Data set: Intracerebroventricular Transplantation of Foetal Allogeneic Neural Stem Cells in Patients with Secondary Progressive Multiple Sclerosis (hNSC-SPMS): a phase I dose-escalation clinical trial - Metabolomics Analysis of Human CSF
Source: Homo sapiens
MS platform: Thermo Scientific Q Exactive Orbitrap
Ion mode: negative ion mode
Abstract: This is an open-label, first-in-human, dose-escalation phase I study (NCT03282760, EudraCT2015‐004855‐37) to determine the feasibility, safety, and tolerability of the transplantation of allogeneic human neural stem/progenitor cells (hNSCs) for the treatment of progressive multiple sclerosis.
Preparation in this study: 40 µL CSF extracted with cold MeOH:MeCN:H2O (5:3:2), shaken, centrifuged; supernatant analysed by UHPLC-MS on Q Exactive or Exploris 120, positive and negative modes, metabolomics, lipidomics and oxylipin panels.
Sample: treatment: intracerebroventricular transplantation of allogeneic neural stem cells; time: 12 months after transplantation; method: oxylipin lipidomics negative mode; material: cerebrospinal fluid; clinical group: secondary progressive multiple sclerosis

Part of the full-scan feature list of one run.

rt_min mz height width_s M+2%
3.56 583.1099 2.4e4 1 -
3.56 181.8967 2.3e4 9 -
3.56 169.0498 2.3e4 11 -
3.56 225.9150 2.3e4 14 -
3.56 221.9828 4.2e4 7 -
3.56 253.9549 4.1e4 14 -
3.56 245.9467 3.3e4 14 -
3.56 207.8364 2.4e4 4 -
3.57 149.9358 4.9e4 18 -
3.57 238.6771 3.9e4 13 -
3.57 431.2649 3.6e4 3 -
3.57 247.9626 3.0e4 11 -
3.57 250.9814 2.8e4 8 -
3.57 247.9825 2.8e4 12 -
3.57 179.9355 2.5e4 14 -
3.57 459.2028 1.9e5 2 -
3.57 441.9200 2.4e4 3 -
3.57 161.9612 2.3e4 18 -
3.58 211.1333 5.5e4 5 -
3.58 309.1706 5.3e4 3 -
3.58 207.9310 4.4e4 15 -
3.58 216.1236 4.4e4 51 -
3.58 228.0030 3.0e4 4 -
3.58 292.9952 2.8e4 5 -
3.58 241.1192 2.6e4 6 -
3.59 351.0345 1.8e5 4 48
3.59 289.9368 1.4e5 20 -
3.59 191.1072 4.7e4 5 -
3.59 413.9747 3.1e4 3 -
3.59 127.0384 2.6e4 3 -
3.59 190.0978 2.6e4 17 -
3.59 405.9431 2.4e4 4 -
3.59 608.0364 2.4e4 3 -
3.59 229.1801 4.1e4 6 -
3.60 249.9780 3.4e5 16 -
3.60 227.0040 3.0e5 4 -
3.60 403.9459 5.9e4 4 -
3.60 439.9226 3.0e4 4 -
3.60 205.9881 2.9e4 15 -
3.60 132.9222 2.8e4 29 -
3.60 315.0580 1.1e5 3 -
3.60 361.0634 4.8e4 4 -
3.60 118.9254 4.1e4 4 -
3.60 152.9775 3.8e4 13 -
3.60 405.0895 3.3e4 3 -
3.60 243.0178 3.1e4 3 -
3.61 249.1532 2.8e4 13 -
3.62 221.0817 2.4e5 5 -
3.62 601.3231 6.7e4 3 -
3.62 289.0693 3.0e4 5 -
3.62 325.2496 5.9e4 3 -
3.62 498.0935 5.6e4 18 -
3.63 533.2393 2.7e4 2 -
3.63 513.2836 2.5e4 3 -
3.63 602.1625 2.5e4 3 -
3.63 223.1204 2.4e4 8 -
3.63 445.2961 2.6e5 3 -
3.63 682.1501 1.2e5 4 -
3.63 570.1696 7.5e4 4 -
3.63 616.1735 5.2e4 4 -
3.63 419.0510 4.4e4 2 -
3.63 672.1224 3.6e4 4 -
3.63 144.9223 3.5e4 18 -
3.63 427.0322 3.2e4 2 -
3.63 283.1340 2.4e4 2 -
3.63 710.1504 2.3e4 3 -
3.64 650.1394 1.4e5 4 31
3.64 632.1728 1.2e5 4 -
3.64 658.1746 7.9e4 4 -
3.64 674.2202 7.9e4 4 -
3.64 704.1948 4.6e4 4 -
3.64 750.1374 2.5e4 5 -
3.65 238.6719 6.2e4 3 -
3.65 167.0192 1.6e5 3 -
3.65 150.0081 1.5e5 3 -
3.65 615.1703 1.1e5 4 -
3.65 286.0644 7.5e4 2 -
3.65 287.0619 7.0e4 2 -
3.65 269.1312 5.1e4 4 -
3.65 150.0118 4.4e4 3 -
3.65 631.1646 3.0e4 4 -
3.66 225.1128 7.0e4 3 -
3.66 127.0387 2.8e4 5 -
3.66 195.1384 3.1e5 3 -
3.66 239.1285 2.3e5 2 -
3.66 159.8929 6.6e4 25 -
3.66 307.1167 3.2e4 2 -
3.66 193.0863 2.9e4 5 -
3.67 222.6787 1.2e5 3 -
3.67 239.4452 7.8e4 9 -
3.68 213.1131 3.0e4 28 -
3.68 199.1333 1.2e5 38 -
3.68 309.1708 1.1e5 3 -
3.68 209.1541 4.9e4 2 -
3.69 451.0225 4.9e4 1 -
3.69 204.9399 2.8e4 33 -
3.70 448.3071 9.6e4 2 -
3.70 407.2803 2.5e4 2 -
3.71 295.1339 3.7e4 2 -
3.71 501.2042 6.8e4 4 -
3.71 423.1927 2.7e4 23 -
3.72 283.1105 1.5e5 2 -
3.72 315.1370 1.1e5 3 -
3.72 222.6786 9.7e4 3 -
3.72 238.6718 4.9e4 4 -
3.72 346.1774 3.3e4 2 -
3.72 552.1491 2.7e4 7 -
3.72 269.1761 2.4e4 20 -
3.72 627.1105 2.4e4 3 -
3.72 329.2335 2.2e5 3 -
3.72 201.1127 4.9e4 29 -
3.72 548.0904 4.1e4 2 -
3.72 363.0427 3.8e4 5 -
3.72 413.1549 2.9e4 6 -
3.72 267.1604 2.8e4 13 -
3.73 558.1194 3.3e5 3 8
3.73 100.9322 2.9e5 37 -
3.73 301.0232 2.9e5 2 -
3.73 255.2329 2.7e5 5 -
3.73 241.0024 1.3e5 2 -
3.73 301.0057 1.0e5 3 -
3.73 259.0131 8.2e4 2 -
3.73 669.4381 7.5e4 2 -
3.73 345.2283 6.6e4 2 -
3.73 658.1355 6.1e4 2 -
3.73 517.2439 5.6e4 2 -
3.73 554.1250 5.4e4 2 -
3.73 559.0882 4.3e4 2 -
3.73 127.0381 3.6e4 6 -
3.73 302.0228 3.5e4 3 -
3.73 513.1226 3.5e4 1 -
3.73 165.0185 3.4e4 27 -
3.73 503.1662 3.4e4 2 -
3.73 318.0366 3.3e4 2 -
3.73 397.2210 2.9e4 1 -
3.73 706.1758 2.8e4 2 -
3.73 283.9947 2.7e4 2 -
3.73 447.0823 2.7e4 23 -
3.73 153.0911 2.2e4 18 -
3.74 375.0245 3.0e5 2 19
3.74 357.0141 2.8e5 2 18
3.74 367.0293 2.4e5 2 47
3.74 503.2288 2.2e5 2 -
3.74 421.0845 1.1e5 2 -
3.74 282.9949 1.1e5 3 -
3.74 323.2205 7.2e4 3 -
3.74 243.0180 6.9e4 2 -
3.74 573.3646 6.1e4 2 -
3.74 361.0634 5.2e4 2 -
3.74 284.9744 4.7e4 2 -
3.74 253.2171 4.3e4 14 -
3.74 241.2169 3.8e4 3 -
3.74 118.9256 3.7e4 12 -
3.74 557.0875 3.3e4 1 -
3.74 608.1020 3.0e4 3 -
3.74 243.1239 2.7e4 19 -
3.74 335.0463 2.6e4 1 -
3.74 236.1051 3.0e5 2 -
3.74 315.0580 2.1e5 2 -
3.74 221.1544 1.9e5 2 -
3.74 351.0345 1.1e5 4 -
3.74 411.1581 7.8e4 16 -
3.74 283.2644 7.8e4 5 -
3.74 626.1073 6.2e4 3 -
3.74 405.0894 5.8e4 3 -
3.74 220.1464 5.5e4 2 -
3.74 309.0837 5.5e4 4 -
3.74 316.0568 5.0e4 2 -
3.74 208.9757 4.9e4 3 -
3.74 242.1758 4.8e4 13 -
3.74 311.0630 4.7e4 3 -
3.74 317.0549 3.4e4 2 -
3.74 411.0012 2.6e4 2 -
3.74 271.1554 2.2e4 14 -
3.75 361.1635 1.2e5 2 -
3.75 629.2616 3.0e4 3 -
3.75 160.9727 2.4e4 14 -
3.75 431.2651 4.2e4 2 -
3.75 431.2286 3.2e4 3 -
3.75 127.0384 2.6e4 5 -
3.76 115.9194 2.4e5 32 -
3.77 705.3286 3.2e5 2 13
3.77 467.2650 9.0e4 2 -
3.77 237.0438 6.7e4 3 -
3.77 353.0314 5.5e4 4 -
3.77 253.0751 5.2e4 3 -
3.77 695.3005 4.5e4 2 -
3.77 116.9196 3.5e4 29 -
3.77 331.2494 2.2e4 4 -
3.77 257.1758 2.8e5 2 -
3.77 237.1165 1.5e5 2 -
3.77 279.1580 5.7e4 2 -
3.77 235.9259 2.7e4 5 -
3.78 445.2961 7.4e4 2 -
3.78 315.1812 3.9e4 3 -
3.78 393.2283 3.9e4 2 -
3.79 431.2193 6.7e4 2 -
3.80 343.2126 8.8e4 2 -
3.80 341.2333 3.1e4 6 -
3.82 285.1345 1.4e5 2 -
3.82 211.0609 3.9e4 3 -
3.83 411.0011 3.1e4 2 -
3.84 425.0534 1.0e5 2 44
3.84 761.3549 2.7e4 5 -
3.84 287.2229 2.3e4 2 -
3.84 389.0768 2.2e5 3 -
3.84 243.1965 1.2e5 3 -
3.84 478.1985 2.9e4 3 -
3.84 429.9876 2.8e4 4 -
3.85 195.0144 2.7e5 2 -
3.85 431.0327 2.5e5 2 21
3.85 168.0188 2.5e5 2 -
3.85 483.9983 2.0e5 3 12
3.85 209.0666 1.9e5 3 -
3.85 150.9878 1.7e5 2 -
3.85 275.0366 1.2e5 3 -
3.85 384.9903 1.1e5 3 15
3.85 137.0264 7.3e4 3 -
3.85 329.0915 7.1e4 2 -
3.85 211.0459 6.5e4 2 -
3.85 624.0496 6.3e4 3 -
3.85 449.0436 6.0e4 2 -
3.85 391.0729 5.3e4 2 -
3.85 381.9504 5.2e4 3 -
3.85 435.0820 4.7e4 2 -
3.85 277.0334 4.7e4 3 -
3.85 289.0590 4.5e4 2 -
3.85 353.0406 4.1e4 2 -
3.85 495.2996 3.9e4 2 -
3.85 495.2636 3.8e4 2 -
3.85 378.9513 3.5e4 3 -
3.85 380.9494 3.2e4 2 -
3.85 475.1974 3.1e4 1 -
3.85 287.0461 3.1e4 2 -
3.85 157.1224 3.1e4 4 -
3.85 386.9523 2.9e4 3 -
3.85 243.0356 2.8e4 3 -
3.85 196.0140 2.3e4 2 -
3.85 168.9985 2.3e4 1 -
3.85 366.9912 2.2e4 2 -
3.85 333.1381 2.9e5 2 11
3.85 288.0619 1.0e5 2 -
3.85 384.9500 7.5e4 2 -
3.85 382.9492 5.3e4 3 -
3.85 387.9884 4.7e4 2 -
3.85 383.9500 3.8e4 3 -
3.85 311.2230 3.4e4 13 -
3.85 375.0352 2.7e4 1 -
3.85 152.9671 2.5e4 2 -
3.85 213.0252 2.5e4 3 -
3.85 226.9867 2.2e4 3 -
3.86 323.1843 4.3e4 3 -
3.86 243.0179 3.5e4 3 -
3.86 405.0894 2.7e4 3 -
3.86 173.0298 2.4e4 19 -
3.87 267.1240 3.3e5 2 -
3.87 316.0570 3.0e5 2 -
3.87 317.0543 2.0e5 2 -
3.87 351.0346 1.2e5 2 42
3.87 201.1491 5.4e4 7 -
3.87 223.1336 5.3e4 2 -
3.87 444.0398 3.8e4 4 -
3.87 289.1059 3.7e4 2 -
3.87 253.1812 2.7e4 4 -
3.87 401.9930 2.5e4 4 -
3.87 447.0644 2.0e5 6 19
3.87 327.2178 2.9e4 19 -
3.88 501.0518 4.9e4 5 51
3.88 273.1710 4.9e4 3 -
3.88 197.1540 4.4e4 3 -
3.89 387.2865 1.7e5 2 -
3.89 241.1444 1.0e5 4 -
3.89 375.0246 2.9e5 3 16
3.89 386.2916 4.1e4 2 -
3.90 357.0141 2.8e5 3 17
3.90 431.1841 2.6e5 2 -
3.90 285.1344 8.8e4 3 -
3.90 211.0607 7.8e4 3 -
3.90 311.0631 6.2e4 3 -
3.90 411.0011 3.3e4 3 -
3.90 421.1568 3.2e4 2 -
3.90 225.1494 2.9e4 14 -
3.91 344.8281 3.5e4 1 -
3.91 302.0049 2.4e5 2 -
3.91 427.0326 1.7e5 2 57
3.91 303.0025 1.7e5 2 -
3.91 437.0614 1.1e5 2 91
3.91 368.9934 9.0e4 2 -
3.91 228.9659 7.3e4 2 -
3.91 481.0877 4.9e4 2 -
3.91 419.0507 2.8e4 3 -
3.92 365.0347 3.0e5 2 13
3.92 240.0636 9.8e4 4 -
3.92 249.9782 8.4e4 9 -
3.92 223.3764 7.2e4 3 -
3.92 371.8135 5.6e4 2 -
3.92 249.1493 5.3e4 2 -
3.92 477.9647 4.0e4 2 -
3.92 487.9935 3.4e4 1 -
3.92 343.0528 3.2e4 3 -
3.92 444.9961 2.9e4 2 -
3.92 150.9878 1.6e5 2 -
3.92 150.0081 1.3e5 3 -
3.92 375.0601 9.5e4 3 -
3.92 429.0475 5.3e4 2 -
3.92 235.0074 4.6e4 3 -
3.93 479.1086 1.0e5 2 -
3.93 283.1553 5.0e4 2 -
3.93 222.6832 4.0e4 4 -
3.93 417.0718 2.5e4 3 -
3.93 355.0350 2.4e4 4 -
3.94 431.0329 2.9e5 3 18
3.94 282.9950 9.4e4 6 -
3.94 435.0823 9.2e4 2 -
3.94 302.0222 8.9e4 2 -
3.94 335.0035 7.8e4 3 -
3.94 229.1442 6.6e4 4 -
3.94 337.0004 4.2e4 2 -
3.94 303.0199 3.3e4 2 -
3.94 283.9943 2.4e4 5 -
3.94 527.0209 2.1e5 2 38
3.94 436.9701 7.7e4 2 -
3.94 562.9978 2.9e4 3 -
3.94 311.1864 2.5e4 2 -
3.95 271.1917 1.1e5 3 -
3.95 266.1036 9.2e4 2 -
3.95 320.1903 5.9e4 2 -
3.95 507.2237 8.5e4 2 -
3.95 283.1917 5.7e4 5 -
3.95 358.9935 3.1e4 5 -
3.95 357.1498 2.6e4 2 -
3.97 421.0302 9.0e4 3 -
3.97 307.1908 5.3e4 4 -
3.97 411.0012 2.7e4 3 -
3.97 269.2124 1.6e5 171 -
3.97 291.0161 1.4e5 2 -
3.97 233.0281 1.1e5 2 -
3.97 224.0323 7.2e4 2 -
3.97 487.9942 3.0e4 2 -
3.99 285.2073 2.3e5 3 -
3.99 251.1324 8.8e4 2 -
3.99 284.9743 4.2e4 3 -
4.00 391.2704 5.6e4 8 -
4.01 447.3117 6.3e4 3 -
4.01 345.0684 1.2e5 3 -
4.01 687.3181 1.0e5 5 -
4.01 501.0518 5.3e4 2 -
4.01 257.2124 5.0e4 6 -
4.01 277.1444 4.7e4 5 -
4.01 503.0489 2.9e4 2 -
4.02 357.1494 7.1e4 2 -
4.02 367.0141 4.3e4 3 -
4.02 493.0693 3.3e4 4 -
4.02 335.1174 2.6e4 8 -
4.02 300.0254 3.3e5 2 -
4.02 313.6562 2.9e5 3 17
4.02 680.0761 2.7e5 2 34
4.02 301.0232 2.3e5 2 -
4.02 239.0229 1.7e5 2 -
4.02 297.5810 1.5e5 3 -
4.02 226.0067 6.3e4 2 -
4.02 456.9680 5.2e4 2 -
4.02 455.9692 4.7e4 2 -
4.02 383.0512 4.5e4 3 -
4.02 403.0483 4.5e4 3 -
4.02 412.0068 3.8e4 3 -
4.02 429.0476 3.8e4 3 -
4.02 325.2383 3.4e4 4 -
4.02 455.9855 3.3e4 3 -
4.02 165.0659 3.3e4 21 -
4.02 482.9904 3.1e4 3 -
4.02 273.0977 3.0e4 4 -
4.02 459.9989 2.7e4 4 -
4.02 298.1563 2.7e4 1 -
4.03 316.0576 3.3e5 2 -
4.03 558.0172 2.2e5 3 21
4.03 296.5110 1.9e5 2 -
4.03 317.0546 1.8e5 3 -
4.03 381.0538 1.7e5 3 -
4.03 138.0259 1.3e5 2 -
4.03 313.4958 1.0e5 2 -
4.03 281.0154 9.6e4 2 -
4.03 264.9828 9.5e4 2 -
4.03 159.0085 9.4e4 3 -
4.03 282.9948 7.7e4 2 -
4.03 458.9682 7.1e4 2 -
4.03 414.0038 6.3e4 3 -
4.03 395.0042 6.0e4 2 -
4.03 314.4909 5.5e4 1 -
4.03 353.0493 5.5e4 2 -
4.03 447.9723 4.8e4 3 -
4.03 439.1528 4.7e4 2 -
4.03 417.0009 4.3e4 3 -
4.03 153.0577 4.2e4 2 -
4.03 297.5083 4.1e4 2 -
4.03 449.9694 3.3e4 3 -
4.03 457.9687 3.2e4 2 -
4.03 474.9638 3.1e4 2 -
4.03 197.1176 3.1e4 4 -
4.03 222.1244 2.9e4 8 -
